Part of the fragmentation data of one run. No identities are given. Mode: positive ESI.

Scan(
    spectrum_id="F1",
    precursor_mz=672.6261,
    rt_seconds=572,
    ms2=[(672.625,1.00),(184.077,0.01)]
)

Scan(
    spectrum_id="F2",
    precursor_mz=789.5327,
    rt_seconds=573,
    ms2=[(789.526,1.00),(184.073,0.60),(195.003,0.21),(167.982,0.20),(185.990,0.17),(504.240,0.17),(439.222,0.13),(297.096,0.12),(787.648,0.09),(329.248,0.09),(355.067,0.09),(443.252,0.08),(146.980,0.08),(237.081,0.08),(209.114,0.08),(164.009,0.08),(279.088,0.07),(786.535,0.06),(786.596,0.06),(729.525,0.06),(325.214,0.06),(508.270,0.06),(185.073,0.06),(745.480,0.06),(727.456,0.05),(440.219,0.05),(666.491,0.05),(461.204,0.05)]
)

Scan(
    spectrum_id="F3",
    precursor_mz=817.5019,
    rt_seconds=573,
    ms2=[(817.496,1.00),(463.220,0.96),(461.205,0.88),(184.070,0.37),(464.221,0.34),(198.974,0.32),(815.488,0.27),(462.199,0.17),(815.673,0.14),(146.979,0.13),(814.519,0.09),(815.631,0.08),(463.118,0.07),(757.534,0.07),(461.078,0.07),(758.526,0.06),(513.252,0.06),(535.238,0.06),(814.655,0.06),(757.475,0.05),(631.459,0.05),(675.535,0.04),(632.461,0.04),(124.943,0.04),(184.043,0.04),(185.078,0.04),(815.240,0.04),(104.100,0.04)]
)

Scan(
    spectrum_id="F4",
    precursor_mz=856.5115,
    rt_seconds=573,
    ms2=[(788.515,1.00),(789.519,0.51),(790.525,0.14),(673.523,0.11),(504.240,0.10),(283.021,0.07),(854.648,0.07),(185.987,0.06),(791.490,0.06),(309.212,0.05),(167.978,0.05),(789.383,0.05),(508.272,0.05),(603.476,0.05),(505.253,0.05),(797.518,0.05),(439.225,0.04),(184.079,0.04),(603.438,0.04),(443.257,0.04),(299.056,0.04),(838.720,0.03),(439.195,0.03),(601.418,0.03),(790.431,0.03),(542.489,0.03),(465.229,0.03),(674.519,0.03)]
)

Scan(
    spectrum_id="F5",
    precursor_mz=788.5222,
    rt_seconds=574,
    ms2=[(788.520,1.00),(184.073,0.46),(167.979,0.17),(185.990,0.12),(439.218,0.11),(504.252,0.10),(355.065,0.09),(237.077,0.08),(329.242,0.08),(359.032,0.07),(297.096,0.07),(443.249,0.07),(786.549,0.07),(786.581,0.07),(279.086,0.07),(727.472,0.06),(508.273,0.06),(195.002,0.05),(146.979,0.05),(325.209,0.05),(505.256,0.04),(124.937,0.04),(729.515,0.04),(185.077,0.04),(207.099,0.03),(745.486,0.03),(677.403,0.03),(299.052,0.03)]
)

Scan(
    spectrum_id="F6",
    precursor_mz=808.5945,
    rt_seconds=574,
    ms2=[(672.627,1.00),(673.629,0.45),(146.983,0.41),(805.281,0.37),(806.283,0.36),(184.073,0.31),(623.501,0.15),(806.570,0.12),(747.490,0.10),(674.633,0.09),(624.508,0.09),(804.636,0.08),(601.511,0.07),(627.526,0.07),(625.510,0.06),(602.527,0.05),(804.580,0.05),(749.480,0.05),(806.405,0.04),(805.658,0.04),(603.554,0.04),(109.100,0.04),(673.494,0.04),(806.499,0.04),(463.215,0.04),(672.465,0.04),(751.538,0.03),(548.382,0.03)]
)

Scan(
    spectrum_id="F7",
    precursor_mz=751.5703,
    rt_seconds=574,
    ms2=[(751.566,1.00),(749.222,0.17),(146.985,0.10),(361.264,0.08),(184.075,0.07),(694.475,0.05),(469.321,0.05),(570.502,0.05),(189.125,0.05),(135.120,0.05),(145.102,0.04),(587.533,0.04),(361.217,0.04),(570.437,0.04),(749.158,0.04),(696.446,0.04),(294.302,0.04),(384.241,0.04),(105.063,0.04),(339.248,0.04),(569.464,0.04),(693.455,0.03),(183.118,0.03),(748.649,0.03),(613.363,0.03),(694.523,0.03),(696.498,0.03),(115.110,0.03)]
)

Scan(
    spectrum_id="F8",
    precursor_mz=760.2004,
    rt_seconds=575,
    ms2=[(184.073,1.00),(223.066,0.14),(355.070,0.11),(299.056,0.09),(185.077,0.07),(225.044,0.06),(359.021,0.05),(300.048,0.05),(371.102,0.04),(356.065,0.04),(373.094,0.04),(357.070,0.03),(672.632,0.03),(297.087,0.03),(758.615,0.03),(281.053,0.03),(395.273,0.03),(757.594,0.03),(285.006,0.03),(224.057,0.02),(429.096,0.02),(372.099,0.02),(303.006,0.02),(226.039,0.02),(339.289,0.02),(757.530,0.02),(621.491,0.02),(361.017,0.02)]
)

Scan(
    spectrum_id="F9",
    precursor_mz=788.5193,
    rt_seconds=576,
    ms2=[(788.518,1.00),(184.074,0.62),(297.095,0.15),(167.981,0.13),(439.211,0.12),(185.991,0.11),(504.251,0.10),(279.087,0.09),(146.982,0.09),(786.536,0.06),(786.583,0.06),(325.211,0.06),(329.241,0.06),(185.071,0.05),(727.464,0.05),(604.477,0.05),(728.467,0.05),(603.476,0.04),(461.204,0.04),(443.255,0.04),(503.370,0.04),(482.260,0.04),(440.224,0.04),(505.257,0.04),(233.081,0.04),(444.258,0.04),(745.481,0.03),(164.013,0.03)]
)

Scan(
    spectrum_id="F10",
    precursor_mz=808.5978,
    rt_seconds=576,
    ms2=[(672.622,1.00),(673.630,0.54),(146.982,0.46),(184.072,0.34),(623.503,0.21),(806.279,0.19),(805.283,0.19),(674.635,0.15),(747.497,0.13),(806.574,0.12),(601.524,0.10),(624.499,0.10),(804.643,0.09),(627.523,0.08),(625.523,0.07),(603.521,0.05),(751.482,0.05),(463.217,0.05),(806.653,0.05),(805.641,0.05),(748.484,0.05),(806.707,0.05),(749.498,0.05),(164.993,0.04),(626.524,0.04),(261.146,0.04),(627.487,0.03),(749.460,0.03)]
)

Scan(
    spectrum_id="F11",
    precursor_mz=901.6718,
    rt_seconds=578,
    ms2=[(901.671,1.00),(899.699,0.19),(286.991,0.15),(899.654,0.14),(349.196,0.12),(898.721,0.11),(788.500,0.09),(832.498,0.09),(646.478,0.08),(250.176,0.07),(647.492,0.07),(645.461,0.07),(641.496,0.06),(552.496,0.05),(646.362,0.05),(226.941,0.05),(649.483,0.05),(350.198,0.04),(645.361,0.04),(789.556,0.04),(351.222,0.04),(672.613,0.04),(642.499,0.04),(184.071,0.04),(299.064,0.04),(354.225,0.04),(239.229,0.04),(834.587,0.04)]
)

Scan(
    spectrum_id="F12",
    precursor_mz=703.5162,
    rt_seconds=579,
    ms2=[(184.074,1.00),(703.507,0.51),(335.217,0.15),(591.384,0.09),(185.077,0.07),(592.377,0.04),(479.262,0.03),(336.218,0.03),(322.162,0.02),(367.132,0.02),(226.941,0.02),(337.229,0.02),(701.526,0.02),(350.148,0.02),(124.999,0.02),(593.392,0.02),(304.158,0.02),(480.246,0.01),(592.299,0.01),(700.623,0.01),(699.589,0.01),(335.145,0.01),(591.297,0.01),(637.453,0.01),(333.194,0.01),(517.315,0.01),(646.368,0.01),(125.998,0.01)]
)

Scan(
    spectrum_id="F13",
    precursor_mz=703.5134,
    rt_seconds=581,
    ms2=[(184.073,1.00),(703.511,0.44),(335.217,0.13),(591.383,0.08),(185.074,0.07),(336.224,0.05),(479.263,0.04),(226.952,0.03),(592.382,0.03),(335.171,0.03),(184.010,0.03),(124.982,0.02),(480.241,0.02),(333.195,0.01),(701.548,0.01),(334.202,0.01),(235.127,0.01),(700.657,0.01),(286.145,0.01),(700.560,0.01),(639.508,0.01),(701.629,0.01),(359.016,0.01),(701.493,0.01)]
)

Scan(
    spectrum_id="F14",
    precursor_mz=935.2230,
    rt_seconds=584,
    ms2=[(932.222,1.00),(931.222,0.72),(933.221,0.66),(935.218,0.14),(930.222,0.03),(931.751,0.02),(931.004,0.02),(932.767,0.02),(932.525,0.02),(286.987,0.02),(931.966,0.02),(866.664,0.01),(932.864,0.01),(932.710,0.01),(930.939,0.01),(932.824,0.01),(216.927,0.01)]
)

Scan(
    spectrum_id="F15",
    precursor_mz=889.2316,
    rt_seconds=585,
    ms2=[(885.715,1.00),(886.717,0.95),(359.026,0.95),(239.093,0.90),(887.728,0.71),(299.058,0.70),(355.068,0.60),(167.054,0.55),(360.030,0.41),(225.039,0.41),(335.220,0.39),(818.506,0.36),(817.487,0.36),(285.007,0.35),(429.082,0.34),(461.199,0.28),(463.200,0.28),(356.061,0.26),(240.093,0.22),(430.089,0.21),(629.477,0.19),(142.941,0.17),(281.048,0.17),(300.061,0.17),(361.025,0.16),(885.576,0.16),(336.221,0.16),(357.059,0.16)]
)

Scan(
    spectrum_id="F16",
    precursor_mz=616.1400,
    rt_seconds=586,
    ms2=[(616.136,1.00),(357.068,0.17),(358.065,0.14),(167.055,0.12),(301.058,0.12),(241.095,0.11),(239.092,0.10),(300.064,0.10),(287.008,0.09),(240.096,0.09),(359.065,0.09),(355.069,0.08),(286.012,0.07),(356.066,0.07),(299.063,0.06),(169.054,0.06),(302.058,0.05),(421.987,0.05),(285.002,0.05),(288.009,0.04),(242.092,0.04),(305.019,0.04),(420.994,0.04),(303.053,0.04),(357.997,0.04),(422.992,0.04),(226.039,0.03),(346.965,0.03)]
)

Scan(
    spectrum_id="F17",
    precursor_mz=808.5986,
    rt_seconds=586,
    ms2=[(672.626,1.00),(184.073,0.78),(146.981,0.76),(673.631,0.65),(623.501,0.28),(806.569,0.18),(808.591,0.17),(674.652,0.16),(673.577,0.15),(601.512,0.14),(627.540,0.14),(674.617,0.11),(748.489,0.09),(624.514,0.08),(751.515,0.08),(747.491,0.07),(625.527,0.07),(672.475,0.07),(806.668,0.07),(805.636,0.07),(602.522,0.07),(164.991,0.06),(605.566,0.06),(749.509,0.06),(805.515,0.06),(806.478,0.06),(161.133,0.05),(206.036,0.05)]
)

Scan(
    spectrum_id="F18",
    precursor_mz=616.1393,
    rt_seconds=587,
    ms2=[(616.140,1.00),(357.069,0.22),(358.066,0.16),(239.096,0.12),(287.006,0.12),(356.068,0.11),(240.092,0.11),(241.092,0.10),(300.061,0.09),(285.015,0.09),(359.054,0.08),(301.056,0.08),(421.977,0.08),(302.065,0.07),(169.053,0.07),(420.995,0.07),(299.059,0.06),(167.053,0.06),(168.053,0.05),(289.012,0.05),(242.093,0.05),(304.016,0.05),(355.075,0.05),(422.990,0.05),(303.022,0.05),(286.014,0.05),(357.026,0.04),(243.094,0.04)]
)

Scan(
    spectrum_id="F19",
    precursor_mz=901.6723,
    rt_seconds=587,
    ms2=[(901.672,1.00),(869.659,0.13),(899.721,0.10),(899.672,0.06),(243.062,0.06),(286.987,0.06),(870.654,0.05),(898.737,0.05),(827.619,0.05),(841.629,0.04),(871.625,0.04),(897.724,0.04),(828.604,0.04),(843.547,0.04),(775.502,0.03),(840.629,0.03),(331.190,0.03),(899.581,0.03),(789.470,0.03),(336.926,0.03),(226.955,0.03),(788.424,0.03),(765.569,0.03),(832.501,0.02),(788.538,0.02),(645.441,0.02),(834.608,0.02),(351.212,0.02)]
)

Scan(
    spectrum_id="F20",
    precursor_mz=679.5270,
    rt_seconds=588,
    ms2=[(679.527,1.00),(495.263,0.13),(551.319,0.11),(264.265,0.10),(496.265,0.10),(607.351,0.08),(607.383,0.08),(552.334,0.07),(184.064,0.05),(608.368,0.05),(495.223,0.05),(439.194,0.04),(200.896,0.04),(265.273,0.04),(292.300,0.04),(677.481,0.03),(608.343,0.03),(270.978,0.03),(552.295,0.03),(607.296,0.03),(313.211,0.03),(677.442,0.03),(202.991,0.03)]
)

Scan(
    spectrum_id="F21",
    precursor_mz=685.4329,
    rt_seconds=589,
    ms2=[(685.433,1.00)]
)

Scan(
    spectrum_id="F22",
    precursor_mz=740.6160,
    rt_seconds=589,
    ms2=[(672.630,1.00),(603.532,0.89),(673.621,0.64),(184.073,0.19),(306.280,0.12),(674.631,0.11),(672.466,0.11),(267.255,0.10),(337.281,0.09),(685.416,0.08),(674.597,0.08),(341.302,0.06),(263.236,0.06),(604.537,0.06),(146.986,0.05),(551.323,0.05),(680.495,0.05),(686.442,0.05),(737.584,0.04),(121.103,0.04),(604.491,0.04),(673.508,0.04),(245.225,0.04),(457.221,0.04),(164.011,0.04),(375.178,0.04),(603.368,0.04),(608.406,0.04)]
)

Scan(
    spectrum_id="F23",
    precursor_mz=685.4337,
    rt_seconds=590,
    ms2=[(685.433,1.00)]
)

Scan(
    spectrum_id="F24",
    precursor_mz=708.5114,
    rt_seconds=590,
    ms2=[(495.266,1.00),(551.326,0.84),(607.389,0.83),(184.071,0.38),(552.329,0.38),(496.260,0.35),(663.462,0.31),(608.392,0.30),(664.451,0.26),(705.543,0.20),(439.200,0.13),(706.542,0.11),(528.465,0.11),(551.227,0.10),(609.402,0.08),(185.072,0.08),(553.339,0.07),(708.516,0.07),(552.269,0.07),(497.276,0.07),(440.211,0.06),(441.214,0.05),(639.473,0.05),(705.470,0.05),(664.377,0.05),(186.079,0.05),(665.453,0.05),(264.267,0.04)]
)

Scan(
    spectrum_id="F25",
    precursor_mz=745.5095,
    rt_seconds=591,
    ms2=[(603.532,1.00),(604.539,0.36),(184.070,0.18),(123.116,0.09),(685.439,0.09),(605.540,0.09),(337.266,0.08),(263.235,0.08),(306.275,0.07),(95.087,0.06),(673.634,0.06),(674.627,0.06),(267.271,0.06),(245.222,0.05),(338.281,0.05),(109.102,0.05),(341.298,0.04),(685.393,0.04),(111.119,0.04),(137.136,0.03),(603.351,0.03),(686.427,0.03),(175.148,0.03),(421.231,0.03),(268.255,0.02),(603.400,0.02),(107.082,0.02),(307.291,0.02)]
)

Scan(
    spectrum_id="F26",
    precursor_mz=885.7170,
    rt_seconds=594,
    ms2=[(885.714,1.00),(335.217,0.26),(817.502,0.22),(629.473,0.20),(283.022,0.12),(463.206,0.11),(818.510,0.10),(461.202,0.10),(630.471,0.09),(883.687,0.06),(815.475,0.05),(817.380,0.05),(819.518,0.04),(336.217,0.04),(627.462,0.03),(818.413,0.03),(814.523,0.03),(883.610,0.03),(333.201,0.02),(338.210,0.02),(551.476,0.02),(464.232,0.02),(307.180,0.02),(551.508,0.02),(226.943,0.02),(337.194,0.02),(198.969,0.02),(882.708,0.02)]
)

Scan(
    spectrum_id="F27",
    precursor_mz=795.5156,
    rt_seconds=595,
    ms2=[(459.240,1.00),(457.225,0.96),(195.002,0.88),(795.511,0.74),(184.071,0.40),(458.238,0.36),(337.266,0.33),(666.483,0.27),(339.279,0.25),(542.485,0.22),(146.981,0.20),(441.232,0.19),(439.209,0.18),(593.265,0.18),(164.005,0.17),(725.548,0.16),(460.232,0.13),(611.511,0.13),(338.272,0.13),(461.247,0.11),(777.500,0.11),(735.491,0.10),(176.985,0.10),(667.481,0.10),(158.963,0.10),(533.291,0.10),(726.543,0.09),(542.421,0.09)]
)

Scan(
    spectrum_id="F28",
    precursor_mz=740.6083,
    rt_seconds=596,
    ms2=[(603.531,1.00),(672.622,0.89),(673.627,0.34),(672.544,0.14),(184.073,0.14),(556.507,0.10),(306.277,0.09),(146.977,0.07),(674.644,0.07),(674.605,0.06),(433.213,0.06),(673.506,0.06),(184.046,0.05),(158.965,0.05),(111.109,0.05),(604.527,0.05),(673.406,0.05),(599.511,0.04),(680.467,0.04),(341.292,0.04),(186.089,0.04),(266.960,0.04),(163.147,0.04),(313.293,0.04),(161.125,0.04),(167.168,0.03),(461.178,0.03),(559.448,0.03)]
)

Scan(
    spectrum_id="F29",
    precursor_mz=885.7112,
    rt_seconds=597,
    ms2=[(885.713,1.00),(335.217,0.23),(629.475,0.18),(817.502,0.13),(630.466,0.06),(283.018,0.05),(336.217,0.05),(461.201,0.05),(818.479,0.04),(463.221,0.04),(883.697,0.03),(631.467,0.03),(226.950,0.03),(815.491,0.02),(551.506,0.02),(337.190,0.02),(464.226,0.02),(883.597,0.02),(158.958,0.02),(462.215,0.02),(552.503,0.02),(881.695,0.02),(819.489,0.02),(814.536,0.02),(882.743,0.02),(198.969,0.01),(883.536,0.01),(627.456,0.01)]
)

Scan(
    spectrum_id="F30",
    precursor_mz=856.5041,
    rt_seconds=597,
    ms2=[(788.514,1.00),(789.521,0.41),(790.508,0.20),(282.995,0.12),(167.979,0.11),(788.373,0.11),(185.991,0.11),(603.467,0.06),(854.652,0.06),(508.280,0.06),(791.479,0.05),(504.245,0.04),(146.977,0.04),(325.202,0.04),(727.472,0.04),(286.991,0.04),(439.227,0.04),(854.708,0.04),(797.539,0.04),(787.535,0.04),(852.670,0.04),(791.531,0.03),(443.236,0.03),(615.504,0.03),(789.273,0.03),(158.958,0.03),(725.572,0.03),(329.234,0.03)]
)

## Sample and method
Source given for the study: animalia
Instrument: maXis
Preparation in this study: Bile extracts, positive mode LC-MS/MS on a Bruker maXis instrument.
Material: bile
Method: positive mode LC-MS/MS, maXis
Dataset: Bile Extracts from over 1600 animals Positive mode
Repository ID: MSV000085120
